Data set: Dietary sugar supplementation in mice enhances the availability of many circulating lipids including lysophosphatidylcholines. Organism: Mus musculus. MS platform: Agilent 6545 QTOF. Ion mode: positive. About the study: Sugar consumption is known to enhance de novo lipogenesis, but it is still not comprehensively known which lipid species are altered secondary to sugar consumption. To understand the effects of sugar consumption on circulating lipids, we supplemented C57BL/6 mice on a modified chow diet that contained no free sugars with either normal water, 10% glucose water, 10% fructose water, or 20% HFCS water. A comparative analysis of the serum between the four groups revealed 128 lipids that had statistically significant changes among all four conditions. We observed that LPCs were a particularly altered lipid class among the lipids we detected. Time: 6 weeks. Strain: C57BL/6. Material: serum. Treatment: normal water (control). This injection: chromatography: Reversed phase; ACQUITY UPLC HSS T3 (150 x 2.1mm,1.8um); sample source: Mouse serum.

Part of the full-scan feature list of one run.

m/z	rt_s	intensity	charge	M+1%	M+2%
1020.0	1486	1.1e4	1	77	22
668.6	1487	1.1e5	1	41	8
161.1	1487	4.3e3	-	-	-
175.1	1487	2.4e3	-	-	-
369.4	1488	3.0e5	1	23	2
642.6	1489	7.3e3	1	48	12
1298.2	1489	2.3e3	1	101	-
429.4	1490	3.6e3	1	37	-
256.3	1493	1.9e3	1	18	-
892.9	1496	5.7e3	1	59	19
918.9	1496	4.9e3	1	71	24
962.9	1496	4.3e3	1	67	25
989.0	1496	3.3e3	1	66	27
944.9	1496	3.0e3	1	80	30
383.4	1498	2.9e3	1	27	-
946.9	1507	2.3e3	1	70	23
369.4	1508	5.6e3	-	-	-
920.9	1508	2.4e3	1	69	24
991.0	1508	2.2e3	1	74	24
890.9	1516	2.6e3	1	63	22
